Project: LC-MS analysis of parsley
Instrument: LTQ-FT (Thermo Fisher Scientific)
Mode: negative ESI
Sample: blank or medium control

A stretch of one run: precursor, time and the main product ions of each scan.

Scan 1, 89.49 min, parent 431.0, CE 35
169.0:100 281.0:95 282.1:17 339.5:10 357.5:11 388.1:17 395.7:9 413.5:45 414.5:11 431.1:36

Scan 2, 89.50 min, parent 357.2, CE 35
215.2:4 243.2:4 257.2:6 271.1:6 285.3:4 299.3:10 313.0:5 323.4:5 339.3:100 341.4:18

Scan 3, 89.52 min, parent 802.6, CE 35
279.3:2 486.3:1 734.9:5 737.9:2 742.5:100 743.9:2 756.5:7 784.2:3 802.8:3

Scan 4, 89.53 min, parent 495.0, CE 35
431.2:56 432.2:100 449.4:1 452.0:3 457.1:2 459.3:2 468.0:4 476.0:1 477.4:2

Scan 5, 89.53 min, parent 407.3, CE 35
311.0:1 329.2:2 343.4:6 389.4:100

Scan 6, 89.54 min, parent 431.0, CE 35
169.0:91 170.0:25 281.1:100 282.1:29 339.4:10 367.4:18 387.5:10 413.4:33 414.2:9 431.1:29

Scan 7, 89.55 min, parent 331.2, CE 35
251.4:19 267.3:8 268.3:16 269.3:7 285.2:44 287.3:7 289.3:7 295.0:5 311.2:4 313.3:100

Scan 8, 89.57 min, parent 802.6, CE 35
279.5:3 491.8:1 633.1:3 652.3:2 724.9:1 727.2:4 742.5:100 756.6:6 758.3:3 784.6:4

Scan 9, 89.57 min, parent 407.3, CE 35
310.9:1 329.4:3 343.3:7 361.1:1 389.3:100

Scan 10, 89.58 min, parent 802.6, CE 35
280.2:3 410.9:5 682.2:5 742.8:71 743.6:100 756.4:7 757.5:5 765.2:8 785.4:11 788.7:4

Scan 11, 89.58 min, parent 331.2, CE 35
197.2:6 215.3:7 251.4:30 253.2:10 267.7:14 269.3:16 285.1:55 286.7:6 295.2:10 313.2:100

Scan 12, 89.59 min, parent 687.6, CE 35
215.3:3 559.9:8 616.0:3 630.7:4 641.7:100 643.3:3 647.0:4 651.3:5 669.3:9 687.8:4

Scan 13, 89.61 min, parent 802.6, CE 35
534.4:4 682.2:3 742.5:100 755.9:9 756.7:4 766.8:3 777.9:3 783.4:2 784.9:7 802.7:8

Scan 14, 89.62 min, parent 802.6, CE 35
647.2:2 653.6:3 714.6:3 742.6:40 743.5:100 744.2:12 747.8:3 785.0:15 785.9:3 793.8:3

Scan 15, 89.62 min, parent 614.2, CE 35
436.2:28 546.1:28 558.3:49 560.0:67 568.8:36 569.7:30 585.5:45 596.2:95 598.1:100 605.8:40

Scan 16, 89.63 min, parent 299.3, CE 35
226.9:8 237.3:18 239.4:9 253.3:49 255.3:28 262.0:45 263.0:25 264.0:100 281.2:94 283.2:17

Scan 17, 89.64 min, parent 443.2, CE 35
293.1:42 335.3:20 353.4:53 371.2:16 387.4:100 389.4:43 397.3:76 398.5:20 407.4:38 425.2:72

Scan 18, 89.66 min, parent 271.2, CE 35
199.2:4 225.2:100 227.0:38 228.0:10 230.3:6 233.2:4 235.0:12 251.4:6 253.3:83 255.2:8

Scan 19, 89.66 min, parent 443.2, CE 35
183.3:31 259.2:29 293.0:36 337.1:35 353.2:100 387.4:81 389.5:29 397.6:48 407.4:46 425.0:94

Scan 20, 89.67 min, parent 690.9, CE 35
358.9:13 419.5:14 525.4:14 644.6:100 646.5:19 672.4:16 673.3:24 675.2:16 687.8:20 690.8:86

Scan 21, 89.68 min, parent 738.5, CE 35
279.3:100 415.5:8 458.4:12 476.4:12 566.3:8 649.3:8 702.4:14 719.6:9 720.4:43 738.9:15

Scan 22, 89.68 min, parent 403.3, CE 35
257.2:2 341.3:5 345.4:2 359.2:15 361.1:4 362.1:5 365.0:3 387.3:100 388.3:3 389.3:11

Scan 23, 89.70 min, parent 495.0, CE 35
431.0:100

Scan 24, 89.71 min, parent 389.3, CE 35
343.3:4 355.2:2 371.3:100 372.3:17 373.3:13 374.3:2 389.4:1

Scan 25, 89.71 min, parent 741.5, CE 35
277.3:8 281.6:4 293.6:3 483.4:13 487.2:5 505.4:100 694.8:4 722.7:7 724.3:3 741.5:7

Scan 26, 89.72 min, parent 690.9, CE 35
435.9:16 627.5:16 631.0:19 632.4:47 633.3:16 644.9:83 672.3:100 673.4:45 682.7:32 691.1:38

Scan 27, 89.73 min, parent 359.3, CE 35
341.3:100 342.3:1 343.3:3

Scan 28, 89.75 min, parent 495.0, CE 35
431.1:100

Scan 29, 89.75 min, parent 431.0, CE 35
169.0:89 231.0:11 281.0:100 343.2:5 389.5:2 395.1:2 411.1:3 412.4:5 413.8:2 431.1:2

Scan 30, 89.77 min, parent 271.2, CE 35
155.1:3 205.0:5 209.3:3 225.1:100 227.0:18 227.6:7 229.1:2 235.1:5 253.2:66 254.9:2

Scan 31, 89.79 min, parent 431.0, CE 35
169.0:100 219.0:4 231.0:14 257.4:2 281.0:100 281.9:5 283.0:2 340.4:2 341.5:5 387.4:4

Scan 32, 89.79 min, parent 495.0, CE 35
431.0:100

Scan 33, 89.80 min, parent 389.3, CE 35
213.2:1 325.4:2 343.2:6 355.1:1 371.3:100 372.4:17 373.4:12 374.7:1

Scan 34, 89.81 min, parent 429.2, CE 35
211.3:14 325.2:30 339.2:68 341.4:51 343.1:65 355.3:28 383.2:40 409.2:100 411.6:31 413.0:17

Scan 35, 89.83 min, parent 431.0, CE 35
169.0:98 219.0:7 231.0:12 281.1:100 282.1:9 387.1:3 411.1:2 412.1:5 413.2:4 431.1:3

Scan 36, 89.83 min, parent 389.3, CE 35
292.9:1 325.2:2 343.2:6 353.3:1 355.4:2 371.4:100 372.3:16 373.3:15 374.4:3

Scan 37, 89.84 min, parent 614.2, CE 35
275.5:30 361.5:33 416.2:27 501.5:30 567.5:34 568.4:50 580.8:56 595.4:49 596.3:100 607.2:37

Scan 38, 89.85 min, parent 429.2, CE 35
339.4:83 341.4:100 343.1:24 355.4:25 383.5:25 385.4:38 409.0:25 410.8:59 411.5:65 429.3:22

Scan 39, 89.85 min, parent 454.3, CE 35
201.0:2 391.1:1 407.4:16 408.4:100 409.6:2 410.4:2 436.0:6 437.1:1

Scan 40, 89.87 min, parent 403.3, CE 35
261.1:6 317.5:10 339.2:31 356.7:24 357.4:31 358.5:7 359.2:12 366.9:15 385.1:100 387.5:39

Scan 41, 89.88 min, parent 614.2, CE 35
368.3:38 511.3:36 541.8:33 546.3:62 555.4:43 559.2:46 569.9:46 595.7:100 597.3:37 613.8:56

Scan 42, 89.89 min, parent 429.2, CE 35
339.5:87 341.3:30 343.1:100 371.1:31 385.8:30 400.9:19 409.0:33 411.2:72 412.1:27 413.3:60

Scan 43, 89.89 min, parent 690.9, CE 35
548.5:23 616.2:31 644.6:100 645.4:20 649.0:25 654.7:19 673.1:30 674.0:76 682.2:29 690.9:21

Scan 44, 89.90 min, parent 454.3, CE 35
407.5:5 408.4:100 410.4:2 435.1:1 436.0:12 439.2:1 445.9:2

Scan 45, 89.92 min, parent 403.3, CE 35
151.1:14 153.0:13 315.1:8 339.2:49 357.2:29 359.2:20 367.2:8 385.3:100 386.9:14 387.5:48

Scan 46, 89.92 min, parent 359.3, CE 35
314.9:1 341.3:100 343.3:3

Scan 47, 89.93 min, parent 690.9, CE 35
434.2:24 464.1:23 591.3:27 630.3:20 644.7:68 660.7:20 667.4:19 672.8:75 682.4:19 691.0:100

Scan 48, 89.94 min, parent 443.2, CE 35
293.1:14 295.2:11 353.4:25 355.1:9 370.9:10 384.9:7 387.4:100 389.4:30 399.3:10 425.3:18

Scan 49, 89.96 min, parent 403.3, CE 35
228.7:7 313.2:9 339.2:24 349.3:8 357.1:27 359.2:19 369.5:9 385.1:100 386.0:6 387.5:38

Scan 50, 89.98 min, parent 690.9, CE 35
315.1:16 342.4:20 486.3:16 607.3:14 644.6:35 649.1:16 663.7:26 672.5:100 673.7:15 690.7:46

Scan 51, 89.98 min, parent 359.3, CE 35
315.0:1 328.5:1 341.3:100 343.3:4

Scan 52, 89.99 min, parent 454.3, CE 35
200.9:3 393.5:1 408.3:100 410.4:1 435.2:1 436.2:6

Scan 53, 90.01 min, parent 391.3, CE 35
299.2:3 327.3:32 327.9:3 337.2:10 345.3:100 347.3:6 371.2:4 373.3:57 374.5:7 375.3:5

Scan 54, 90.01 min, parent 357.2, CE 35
171.0:5 243.2:5 255.3:4 271.2:5 285.4:6 297.2:6 299.4:7 323.2:6 339.3:100 341.4:18

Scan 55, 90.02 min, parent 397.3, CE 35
251.2:47 312.3:19 325.4:18 339.3:23 343.3:94 351.1:19 352.9:21 359.3:17 379.1:100 380.0:24

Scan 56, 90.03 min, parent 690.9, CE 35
420.3:25 576.2:24 644.3:76 645.2:24 648.1:30 659.0:78 671.1:22 672.9:100 683.0:42 690.9:59

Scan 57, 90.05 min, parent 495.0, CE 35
431.0:57 432.0:100 459.2:1 477.2:2

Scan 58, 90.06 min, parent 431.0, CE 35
169.0:100 170.0:7 230.9:14 281.0:73 282.0:19 339.5:11 413.3:13 414.2:7 415.0:3 431.0:34

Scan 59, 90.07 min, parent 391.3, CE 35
299.4:13 319.2:2 327.4:24 337.1:7 337.7:2 345.2:100 347.1:5 373.4:35 374.4:10 375.6:6

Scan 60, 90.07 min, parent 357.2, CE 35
173.0:5 215.1:8 229.2:4 271.2:6 285.3:7 299.3:6 315.3:11 323.4:4 339.2:100 341.4:16

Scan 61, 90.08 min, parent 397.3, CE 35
249.3:8 303.1:7 325.4:11 343.4:100 351.0:10 353.2:13 355.2:14 359.4:8 379.1:75 380.1:47

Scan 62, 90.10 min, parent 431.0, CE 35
169.0:94 170.0:5 219.0:5 231.0:16 281.1:100 282.1:9 325.2:2 413.6:9 414.4:2 431.0:27

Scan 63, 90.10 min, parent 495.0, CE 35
431.1:23 432.1:100 477.5:3 478.6:1

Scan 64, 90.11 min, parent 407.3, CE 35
310.8:1 329.5:2 343.5:8 361.0:2 389.4:100

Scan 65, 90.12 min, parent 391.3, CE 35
299.5:3 305.2:2 327.3:17 329.2:3 337.2:14 345.2:100 371.3:3 373.4:46 374.4:4 375.3:4

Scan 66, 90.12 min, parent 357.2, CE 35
215.2:9 229.2:4 243.3:4 257.2:5 285.3:9 297.4:5 299.4:11 323.4:8 339.3:100 341.4:17

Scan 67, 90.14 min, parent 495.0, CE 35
382.8:1 431.0:32 432.1:100 451.3:1 477.4:2 478.4:2

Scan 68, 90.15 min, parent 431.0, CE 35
169.0:83 219.1:3 231.1:12 281.1:100 282.1:13 339.4:3 387.6:3 413.6:17 415.2:3 431.0:13

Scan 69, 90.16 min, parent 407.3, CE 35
310.8:2 329.5:2 343.3:8 360.9:1 389.4:100

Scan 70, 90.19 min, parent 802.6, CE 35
458.4:3 731.3:3 742.5:100 744.5:3 749.8:2 756.3:7 758.2:3 766.2:4 783.4:4 784.1:8

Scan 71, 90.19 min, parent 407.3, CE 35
311.0:2 329.4:3 343.4:7 389.4:100

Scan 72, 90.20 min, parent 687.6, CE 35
595.5:6 613.3:5 622.8:9 626.3:5 640.0:6 641.7:100 669.2:4 670.5:6 671.2:4 687.8:8

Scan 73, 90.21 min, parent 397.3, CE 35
127.9:7 251.0:10 265.1:11 267.1:8 325.4:27 343.3:55 353.3:11 379.0:100 379.7:38 397.0:6

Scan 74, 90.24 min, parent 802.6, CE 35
255.0:7 613.5:5 689.9:4 713.5:4 743.5:100 746.0:4 759.9:9 785.0:12 785.9:7 795.0:5

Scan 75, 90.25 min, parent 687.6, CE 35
545.4:4 574.2:5 634.2:5 641.7:100 642.4:6 652.6:5 655.5:3 671.0:12 672.2:5 687.8:7

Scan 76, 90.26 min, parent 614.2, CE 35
381.2:25 555.0:27 567.6:40 569.4:24 570.6:40 577.4:22 585.6:59 595.5:37 596.3:100 613.8:25

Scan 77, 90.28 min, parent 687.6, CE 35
297.5:8 325.3:3 543.2:4 587.3:4 599.2:3 641.8:100 643.3:4 669.2:11 670.2:8 672.1:6

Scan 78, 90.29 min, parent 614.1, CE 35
369.5:13 415.1:23 518.5:17 541.8:21 549.3:34 567.8:48 595.9:100 596.9:27 607.2:13 614.1:14

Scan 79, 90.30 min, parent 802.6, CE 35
534.6:4 653.9:3 711.3:3 742.8:36 743.7:100 757.0:4 757.9:3 779.4:4 785.3:7 786.7:7

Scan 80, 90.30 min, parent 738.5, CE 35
279.3:100 343.1:6 458.5:4 476.5:4 660.9:4 670.8:7 691.8:12 699.7:5 709.9:10 720.2:28

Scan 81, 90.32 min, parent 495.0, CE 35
431.0:100

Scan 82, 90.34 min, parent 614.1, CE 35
455.8:25 511.3:28 517.3:26 528.9:24 546.4:33 568.4:68 592.4:57 595.4:100 596.4:40 597.4:37

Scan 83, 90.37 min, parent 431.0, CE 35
169.0:89 170.0:2 231.1:11 281.1:100 281.9:3 311.6:3 376.1:3 412.3:4 413.2:9 431.1:3

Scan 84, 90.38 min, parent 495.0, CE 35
431.1:100

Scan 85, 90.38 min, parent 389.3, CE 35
343.2:6 355.6:1 371.3:100 372.4:19 373.4:14 374.4:2 389.1:1

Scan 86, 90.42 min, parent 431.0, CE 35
168.9:63 231.0:11 281.0:100 331.2:3 341.4:5 385.2:4 387.6:9 395.4:6 412.4:9 413.2:7

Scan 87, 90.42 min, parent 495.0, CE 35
431.0:100

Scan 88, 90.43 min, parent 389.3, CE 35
343.3:4 353.4:2 371.3:100 372.4:12 373.4:16 374.5:3

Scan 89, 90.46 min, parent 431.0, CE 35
168.9:100 231.2:13 281.1:75 282.0:5 344.3:3 362.1:3 385.4:6 387.2:11 396.8:6 413.1:17

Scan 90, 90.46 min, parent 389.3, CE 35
134.9:1 325.3:1 343.5:3 345.3:2 353.2:2 355.5:2 371.3:100 372.4:12 373.4:18 374.3:2

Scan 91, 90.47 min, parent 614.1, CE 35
415.0:21 440.5:26 567.6:57 570.3:28 578.1:22 595.3:72 595.9:41 597.5:29 605.7:100 607.6:86

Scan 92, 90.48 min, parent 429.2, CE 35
263.3:34 339.4:100 341.4:61 357.5:47 383.1:28 384.1:64 385.3:33 409.2:42 411.1:85 413.0:39

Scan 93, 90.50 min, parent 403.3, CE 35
134.7:6 241.4:12 339.4:39 343.2:9 349.4:7 357.1:34 359.2:17 385.3:100 386.2:7 387.4:60

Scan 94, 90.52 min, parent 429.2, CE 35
323.3:37 339.3:88 341.4:100 357.2:32 382.6:56 393.1:48 401.6:46 411.2:40 413.0:50 414.3:35

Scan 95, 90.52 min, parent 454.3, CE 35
313.1:1 387.1:1 407.6:23 408.4:100 410.5:2 419.6:1 435.5:3 436.2:4

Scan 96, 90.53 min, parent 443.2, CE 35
259.3:14 292.9:13 339.4:10 353.4:26 370.7:12 387.5:100 390.3:10 397.2:24 407.0:14 425.3:22

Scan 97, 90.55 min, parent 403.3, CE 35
291.2:26 320.4:20 335.9:10 339.3:35 343.3:29 357.2:64 359.1:26 384.7:44 385.5:100 387.4:86

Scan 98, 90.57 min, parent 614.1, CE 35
311.3:35 351.5:43 381.6:40 525.4:30 546.2:45 567.0:60 570.2:72 574.1:55 578.2:47 595.7:100

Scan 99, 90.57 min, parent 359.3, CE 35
269.3:1 315.0:2 341.3:100 342.3:3 343.4:3

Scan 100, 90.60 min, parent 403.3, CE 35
153.0:13 229.3:14 290.4:14 315.3:8 339.3:37 357.0:28 357.6:19 359.3:35 385.2:100 387.4:89

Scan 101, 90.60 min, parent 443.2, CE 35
293.0:31 353.3:27 355.0:15 375.1:20 387.5:100 388.6:40 389.5:27 397.0:26 425.2:69 427.7:23

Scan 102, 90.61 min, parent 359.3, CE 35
172.0:2 315.1:2 341.3:100 343.4:4

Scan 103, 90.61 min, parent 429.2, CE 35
263.2:26 339.4:84 341.3:91 343.3:54 385.9:50 394.3:22 399.6:33 411.0:100 411.7:30 413.1:56

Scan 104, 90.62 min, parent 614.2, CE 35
513.0:18 516.1:20 523.9:16 539.4:17 553.3:35 568.2:55 569.6:20 590.7:28 595.8:100 604.4:26

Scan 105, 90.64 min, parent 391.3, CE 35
305.1:2 319.3:2 323.1:2 327.5:23 337.3:5 345.3:100 347.0:4 371.4:2 373.2:32 375.4:3

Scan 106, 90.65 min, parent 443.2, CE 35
285.5:10 335.4:10 347.2:10 353.5:41 359.3:11 374.9:16 387.4:100 388.2:12 389.3:15 425.2:41

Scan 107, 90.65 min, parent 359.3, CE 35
313.0:1 315.4:2 341.3:100 342.5:2 343.3:5

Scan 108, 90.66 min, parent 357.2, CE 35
201.1:4 215.2:7 229.1:5 257.2:4 271.3:6 285.2:5 297.4:7 323.2:8 339.4:100 341.2:19

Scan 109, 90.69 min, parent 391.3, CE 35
316.6:2 327.3:10 337.1:5 345.2:100 346.8:2 347.5:3 372.8:10 373.4:41 374.7:5 375.5:5

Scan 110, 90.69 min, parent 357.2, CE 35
215.1:3 229.2:4 243.1:4 271.3:11 285.4:9 299.3:5 321.4:3 323.2:4 339.3:100 341.3:16

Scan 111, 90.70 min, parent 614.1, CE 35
395.5:58 454.2:32 471.7:38 570.0:100 577.5:56 585.5:44 596.3:96 597.0:55 605.1:39 614.0:33

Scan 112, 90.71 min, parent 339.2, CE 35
183.0:10 268.6:10 271.1:9 276.8:4 285.0:27 295.2:7 321.2:100 321.9:10 323.3:30 339.5:3

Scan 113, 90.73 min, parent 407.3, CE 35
329.4:3 343.3:10 361.0:1 389.4:100

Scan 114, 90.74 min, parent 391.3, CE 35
299.4:3 311.5:3 327.5:31 337.3:6 344.7:14 345.4:100 372.5:11 373.4:54 374.4:5 375.3:6

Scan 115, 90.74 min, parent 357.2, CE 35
215.2:4 229.1:5 255.3:5 257.3:5 271.3:7 297.3:9 299.4:7 323.3:8 339.3:100 341.3:13

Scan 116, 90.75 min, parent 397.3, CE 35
311.1:8 325.3:22 335.3:19 339.4:7 343.3:41 353.4:8 361.1:8 377.4:8 378.9:100 380.0:21

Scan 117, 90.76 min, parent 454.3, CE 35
382.1:2 383.5:2 407.7:18 408.4:100 409.3:1 410.0:1 418.1:1 436.0:8

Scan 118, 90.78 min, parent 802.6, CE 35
255.3:3 458.2:1 655.5:2 738.1:2 742.5:100 745.7:2 756.5:5 779.6:6 781.9:5 784.5:3
